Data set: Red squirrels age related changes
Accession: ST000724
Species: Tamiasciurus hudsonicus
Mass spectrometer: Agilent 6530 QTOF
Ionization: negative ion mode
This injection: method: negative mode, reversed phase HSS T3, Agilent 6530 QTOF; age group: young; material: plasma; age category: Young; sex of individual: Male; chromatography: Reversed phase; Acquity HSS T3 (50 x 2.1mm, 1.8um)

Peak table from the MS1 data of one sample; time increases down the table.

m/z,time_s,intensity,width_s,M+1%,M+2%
445.254,1399,3.4e3,4,-,-
496.215,1399,3.4e3,4,47,-
472.206,1399,3.2e3,4,38,44
721.498,1399,3.2e3,3,54,39
355.285,1399,3.0e3,4,23,-
439.220,1399,2.7e3,4,32,-
614.395,1399,2.6e3,4,45,43
692.420,1399,2.6e3,3,-,-
437.155,1399,2.1e3,3,-,-
627.223,1399,2.1e3,4,62,-
513.242,1399,2.0e3,3,-,-
347.255,1399,1.7e3,3,-,-
590.458,1399,1.7e3,3,-,-
486.191,1399,1.5e3,3,-,-
468.247,1399,1.5e3,3,-,-
457.214,1399,1.1e4,3,27,35
449.179,1399,4.4e3,4,-,-
367.237,1399,2.8e3,4,27,-
844.571,1401,1.9e3,5,60,-
102.951,1401,2.1e3,7,-,-
650.438,1402,3.5e3,4,39,-
817.546,1402,1.8e3,7,-,-
860.566,1402,6.0e3,6,-,-
928.554,1403,1.5e3,6,-,-
589.446,1403,8.8e3,3,43,-
617.422,1403,2.7e3,3,59,-
397.335,1403,1.9e3,4,-,-
565.444,1403,1.5e3,3,-,-
255.233,1404,5.5e3,3,-,-
281.248,1404,4.5e3,3,25,-
507.313,1404,3.5e3,3,38,-
279.232,1404,2.9e3,3,-,-
591.458,1404,2.8e3,3,39,-
461.361,1404,2.8e3,3,-,-
391.287,1404,2.8e3,3,-,-
593.476,1404,2.6e3,3,47,-
355.320,1404,2.0e3,2,-,-
168.030,1404,1.9e3,3,-,-
423.225,1404,1.8e3,10,-,-
301.221,1404,1.7e3,3,-,-
449.318,1404,1.5e3,5,45,-
165.896,1404,1.9e3,21,-,-
205.840,1404,1.5e3,5,-,-
816.540,1405,3.3e3,7,-,-
910.562,1406,2.1e3,4,58,42
920.585,1406,1.5e3,4,57,-
842.555,1406,2.5e3,7,48,-
335.296,1406,1.9e3,4,-,-
423.347,1407,4.1e3,3,32,22
605.409,1407,3.2e3,3,-,-
470.232,1407,2.2e3,7,-,-
385.310,1407,1.8e3,3,38,-
583.375,1408,3.2e3,4,41,41
604.471,1408,2.4e3,3,-,-
561.382,1409,2.2e3,3,34,-
119.036,1410,9.8e3,4,8,-
255.232,1410,3.7e3,3,20,-
553.421,1410,3.6e3,3,43,-
481.330,1410,3.5e3,27,37,47
515.351,1410,1.7e3,3,-,-
607.469,1410,1.7e3,3,-,-
573.449,1410,1.6e3,3,-,-
575.459,1410,1.6e3,4,-,-
168.030,1410,1.5e3,3,-,-
323.295,1410,2.9e3,3,-,-
505.336,1410,2.7e3,3,43,-
197.022,1410,1.7e3,4,-,-
716.488,1411,4.2e3,3,51,-
638.443,1411,2.3e3,6,48,-
638.438,1411,2.2e3,4,51,-
134.864,1412,2.2e3,5,-,-
619.289,1412,1.1e4,27,-,-
355.322,1413,2.1e3,3,-,-
619.424,1413,2.1e3,6,54,-
433.236,1414,3.8e3,21,-,-
597.345,1414,2.3e3,2,-,-
620.293,1414,3.8e3,27,-,-
748.516,1414,2.8e3,5,41,48
102.948,1415,2.2e3,30,-,-
758.540,1415,2.1e3,5,52,-
663.276,1415,1.8e3,13,-,-
136.893,1415,4.5e3,44,-,-
924.585,1416,4.2e3,4,54,51
846.585,1416,3.9e3,4,48,19
393.171,1416,3.0e3,23,20,-
592.471,1416,2.8e3,3,44,35
761.539,1416,1.6e3,5,65,37
934.611,1416,4.1e3,3,47,-
437.363,1416,3.7e3,4,30,-
497.340,1417,7.9e3,4,28,36
768.540,1417,3.7e3,4,51,51
461.364,1417,3.4e3,4,-,-
462.370,1417,2.6e3,4,37,-
778.570,1417,2.0e3,3,55,-
813.662,1418,1.7e3,4,65,51
440.223,1420,4.3e3,5,-,-
709.505,1420,3.6e3,4,40,54
439.168,1420,1.9e3,3,-,-
369.255,1420,1.7e3,4,-,-
357.302,1420,1.6e3,3,-,-
459.226,1420,7.0e3,3,29,38
750.546,1420,4.9e3,3,59,-
379.282,1420,4.5e3,3,27,-
449.197,1420,4.5e3,3,26,74
474.222,1420,3.0e3,3,-,-
749.545,1420,3.0e3,3,-,-
787.522,1420,2.9e3,4,48,-
498.229,1420,2.8e3,4,50,14
430.193,1420,2.3e3,5,-,-
411.222,1420,2.0e3,3,-,-
629.240,1420,1.9e3,3,53,29
470.269,1420,1.5e3,3,40,-
564.401,1422,2.1e3,4,-,-
164.925,1422,1.5e3,22,-,-
652.456,1423,6.8e3,4,42,12
619.430,1423,2.7e3,6,38,-
642.426,1423,1.6e3,3,-,-
483.328,1423,1.5e3,18,-,-
182.900,1423,1.7e3,21,-,-
184.898,1423,1.5e3,22,-,-
449.339,1424,3.9e3,3,25,-
138.895,1424,2.5e3,13,-,-
845.572,1424,2.0e3,7,-,-
459.369,1424,1.5e3,2,-,-
752.542,1424,3.6e3,4,46,42
475.214,1424,1.6e3,3,-,-
510.266,1425,4.9e3,3,42,15
493.350,1425,2.7e3,4,42,34
503.375,1425,2.0e3,4,33,-
456.216,1425,1.4e3,12,-,-
762.534,1425,1.1e4,3,-,-
718.501,1425,4.2e3,4,-,-
840.542,1425,1.8e3,5,56,-
772.557,1426,9.2e3,4,48,-
735.522,1426,7.5e3,4,42,39
813.537,1426,6.3e3,4,48,-
764.531,1426,4.1e3,4,-,-
497.339,1426,2.4e3,4,39,46
726.550,1426,2.1e3,4,52,-
192.928,1426,3.4e3,24,-,-
881.524,1426,2.9e3,4,55,21
803.510,1426,2.0e3,4,48,45
822.532,1427,2.9e3,5,56,-
844.571,1427,3.4e3,9,-,-
906.615,1427,1.8e3,4,41,-
818.555,1428,6.0e3,4,57,20
606.487,1428,5.8e3,4,42,46
616.515,1428,2.8e3,4,43,-
138.894,1428,2.3e3,6,-,-
938.595,1428,2.0e3,4,68,52
146.924,1428,3.7e3,41,-,-
833.559,1428,3.2e3,4,-,-
755.547,1428,3.0e3,4,49,51
948.625,1428,2.0e3,4,-,-
148.929,1428,1.7e3,13,-,-
702.461,1428,1.5e3,3,59,-
808.528,1428,1.5e3,4,52,60
611.409,1429,3.6e3,4,-,-
621.437,1429,3.3e3,4,41,16
775.561,1429,1.7e3,4,-,-
901.548,1429,1.6e3,4,54,-
750.529,1429,3.5e3,4,51,46
760.557,1429,2.9e3,3,46,-
134.864,1429,2.2e3,11,-,-
180.972,1429,1.9e3,66,-,-
613.411,1429,1.5e3,4,40,-
798.529,1431,5.6e3,7,48,-
866.519,1431,1.5e3,7,58,-
723.522,1432,8.6e3,4,46,42
801.538,1432,8.3e3,4,55,17
869.525,1432,3.5e3,4,-,-
791.510,1432,2.6e3,4,56,54
763.559,1432,3.9e3,3,51,-
859.505,1432,1.9e3,4,-,-
937.511,1432,1.8e3,4,58,-
165.895,1434,2.7e3,13,-,-
557.458,1434,3.5e3,12,40,14
159.947,1434,2.7e3,6,-,-
916.532,1434,2.3e3,7,-,-
352.918,1434,2.3e3,25,-,-
163.898,1435,7.2e3,14,-,-
848.546,1435,6.9e3,8,52,20
325.307,1435,4.8e3,3,-,-
423.229,1435,2.2e3,6,25,-
132.941,1435,2.1e3,8,-,-
606.487,1435,2.0e3,4,-,-
498.264,1435,1.7e3,3,46,-
153.869,1435,1.7e3,20,-,-
131.047,1435,1.5e3,6,-,-
129.936,1435,5.7e3,18,-,-
576.472,1435,2.3e3,2,-,-
110.976,1435,2.2e3,5,-,-
121.905,1435,2.0e3,12,-,-
242.943,1435,1.9e3,50,-,-
215.032,1435,1.7e3,5,-,-
591.395,1436,1.0e4,3,43,13
173.926,1436,7.0e3,16,-,-
174.956,1436,4.8e3,71,-,-
248.961,1436,4.0e3,71,-,-
203.886,1436,1.6e3,6,-,-
119.908,1436,5.9e3,13,-,-
160.842,1436,5.7e3,5,9,84
574.461,1436,3.3e3,4,53,-
205.840,1436,3.3e3,7,-,-
170.871,1436,2.2e3,5,-,-
172.868,1436,2.2e3,6,-,-
201.889,1436,1.9e3,10,-,-
164.836,1436,1.7e3,4,-,-
164.919,1436,1.6e3,6,-,-
838.519,1436,1.5e3,8,-,-
565.372,1437,3.0e3,4,-,-
207.837,1437,2.7e3,7,-,-
132.869,1437,2.5e3,50,-,-
567.366,1437,1.5e3,4,-,-
734.536,1437,5.7e3,3,45,44
842.518,1437,3.2e3,4,51,-
207.923,1437,2.8e3,43,-,-
910.502,1437,1.7e3,6,54,-
744.563,1438,5.8e3,4,50,18
764.510,1438,2.5e3,4,51,50
376.926,1438,2.0e3,13,-,-
786.565,1439,3.6e3,4,50,-
759.566,1439,1.5e3,5,-,-
812.547,1439,1.8e3,5,-,-
960.519,1440,4.4e3,5,62,-
351.327,1440,2.4e3,3,26,-
524.279,1440,2.1e3,5,34,-
814.517,1440,9.2e3,5,53,45
882.506,1440,3.4e3,5,54,47
950.491,1440,1.9e3,6,51,54
148.930,1440,1.5e3,8,-,-
892.533,1441,1.1e4,5,56,18
173.959,1441,5.3e3,30,-,-
362.946,1442,5.1e3,22,39,-
203.972,1442,2.9e3,11,-,-
231.931,1442,4.1e3,9,-,-
348.949,1442,2.8e3,22,-,-
383.353,1442,2.5e3,3,-,-
998.497,1442,1.5e3,4,51,-
936.520,1443,5.2e3,3,53,-
858.509,1443,4.8e3,3,47,37
898.558,1443,2.2e3,4,69,32
926.493,1443,2.0e3,3,45,46
930.506,1443,1.7e3,4,57,25
226.978,1443,1.5e3,18,-,-
712.494,1444,3.2e3,3,62,-
580.494,1445,2.4e3,4,41,18
820.568,1445,2.3e3,5,61,-
682.536,1445,1.7e3,6,-,-
720.519,1446,9.9e3,3,43,12
507.274,1446,2.5e3,16,33,-
687.544,1446,2.2e3,4,46,-
877.530,1446,2.1e3,6,57,-
681.531,1446,3.7e3,6,-,-
653.583,1447,9.0e3,3,43,14
786.509,1447,2.8e3,5,51,-
610.505,1447,2.0e3,3,35,-
874.559,1447,9.7e3,4,60,19
883.539,1447,4.5e3,6,51,-
643.556,1447,4.2e3,3,45,51
736.495,1447,3.9e3,4,-,-
805.526,1447,3.5e3,6,55,48
892.533,1448,4.1e3,4,63,-
942.542,1448,1.7e3,4,56,-
960.517,1448,1.5e3,4,72,-
812.546,1449,7.1e3,3,50,-
163.898,1449,2.0e3,5,-,-
746.577,1449,1.8e3,4,-,-
348.949,1449,1.6e3,4,-,-
592.489,1449,1.6e3,4,-,-
590.489,1449,4.2e3,4,-,-
362.946,1449,3.3e3,4,-,-
710.596,1449,3.3e3,5,50,24
986.534,1449,3.2e3,3,62,-
908.518,1449,2.8e3,3,45,50
119.908,1449,1.9e3,5,-,-
980.516,1449,1.6e3,3,56,-
750.533,1450,4.1e3,2,42,14
788.976,1450,9.6e3,21,22,6
491.360,1451,8.0e3,8,37,15
598.506,1451,3.7e3,4,46,-
778.518,1451,2.3e3,4,50,42
512.281,1451,3.0e3,6,-,-
468.256,1452,8.1e3,4,37,9
568.496,1452,5.1e3,4,42,10
700.493,1452,2.9e3,3,-,-
489.258,1452,2.3e3,4,41,-
682.600,1452,2.0e3,3,51,-
487.261,1452,5.4e3,3,-,-
781.586,1452,3.2e3,3,51,48
580.495,1453,1.6e3,4,-,-
817.537,1453,8.3e3,7,-,-
790.526,1454,3.9e3,5,-,-
806.500,1454,2.9e3,5,51,-
773.580,1455,9.1e3,4,53,15
886.543,1455,2.5e3,14,-,-
841.557,1455,1.7e3,5,65,33
869.546,1455,1.7e3,3,-,-
956.517,1455,1.6e3,7,61,-
962.534,1456,3.6e3,6,52,27
884.522,1456,3.1e3,6,-,-
487.398,1456,1.6e3,5,-,-
956.523,1456,1.5e3,6,67,-
365.343,1457,9.4e3,3,23,-
538.297,1457,3.7e3,3,42,-
433.330,1457,2.2e3,4,33,-
494.271,1457,1.5e3,4,-,-
513.283,1457,1.5e3,8,-,-
766.522,1457,8.0e3,4,46,40
844.534,1457,7.5e3,4,50,18
739.618,1457,3.6e3,2,-,-
834.523,1457,3.3e3,12,48,33
912.515,1457,3.2e3,4,41,20
362.945,1457,3.2e3,9,37,-
838.559,1457,2.9e3,4,54,-
163.898,1457,2.5e3,9,-,-
119.908,1457,2.1e3,10,-,-
348.946,1457,1.7e3,8,-,-
119.909,1458,1.7e3,5,-,-
882.553,1458,1.6e3,6,53,-
814.561,1459,9.7e3,5,53,-
741.549,1459,2.3e3,4,59,-
804.536,1459,1.5e3,5,60,-
129.936,1460,6.1e3,20,-,-
918.549,1461,1.0e4,4,56,22
840.533,1461,9.6e3,4,47,42
144.923,1461,5.7e3,18,-,-
698.912,1461,1.8e3,13,19,-
986.535,1461,2.4e3,5,62,29
908.522,1461,2.2e3,4,50,48
900.572,1461,1.7e3,4,69,-
876.577,1462,6.3e3,5,57,18
830.513,1462,3.0e3,3,47,-
770.514,1463,6.5e3,5,61,18
720.499,1463,2.0e3,4,56,-
708.500,1464,2.2e3,5,64,-
750.513,1464,2.1e3,4,-,-
724.610,1465,2.1e3,4,48,-
886.439,1466,2.3e3,3,55,-
718.518,1468,1.6e3,5,-,-
696.498,1469,5.0e3,4,35,-
696.607,1469,2.2e3,4,42,-
572.482,1470,6.3e3,4,37,42
782.498,1470,2.9e3,4,53,-
862.540,1470,1.7e3,6,-,-
752.526,1470,2.7e3,4,53,27
888.529,1470,2.3e3,4,47,20
726.513,1470,2.2e3,4,56,-
722.663,1470,2.1e3,7,71,-
814.558,1470,1.6e3,4,64,-
870.548,1471,1.0e4,4,53,14
860.524,1471,1.5e3,4,-,-
173.928,1471,6.9e3,7,-,-
174.954,1471,3.2e3,5,-,-
788.974,1471,2.2e3,12,-,-
836.582,1471,1.8e3,4,48,21
231.931,1471,1.7e3,5,-,-
217.952,1472,7.6e3,5,22,6
938.530,1472,1.9e3,5,60,27
842.549,1472,9.8e3,3,55,45
920.564,1472,6.3e3,3,49,-
353.343,1472,5.9e3,3,19,-
790.557,1473,7.5e3,4,49,-
728.526,1473,3.1e3,5,43,16
748.530,1473,2.2e3,6,-,-
776.528,1474,2.0e3,5,60,-
912.456,1474,1.7e3,3,58,-
702.507,1475,1.8e3,3,67,-
896.564,1479,9.9e3,9,55,20
526.276,1480,4.8e3,3,47,20
473.399,1480,4.3e3,3,33,-
519.407,1480,1.6e3,3,-,-
850.562,1480,4.0e3,4,60,-
598.496,1480,3.9e3,4,38,42
327.185,1480,3.9e3,7,-,-
890.456,1480,3.6e3,4,53,31
752.635,1480,3.0e3,2,-,-
421.227,1480,2.8e3,7,-,-
799.589,1480,2.5e3,3,-,-
148.931,1480,2.1e3,5,-,-
293.177,1480,1.8e3,6,-,-
714.509,1481,9.5e3,4,49,20
738.510,1481,8.0e3,5,50,-
146.926,1481,6.5e3,5,-,-
814.534,1481,6.3e3,5,47,-
788.531,1481,3.7e3,5,-,-
782.547,1481,2.5e3,4,54,57
507.273,1481,2.3e3,6,-,-
751.541,1481,2.3e3,6,-,-
939.730,1481,2.2e3,5,65,36
890.575,1481,2.0e3,3,-,-
800.560,1481,2.0e3,5,76,-
411.384,1481,2.0e3,3,-,-
391.288,1481,1.9e3,7,-,-
702.510,1481,1.7e3,3,-,-
403.171,1481,1.6e3,4,-,-
293.180,1481,1.5e3,5,-,-
116.928,1481,1.1e4,4,13,-
735.514,1481,5.1e3,4,-,-
843.569,1481,5.0e3,6,-,-
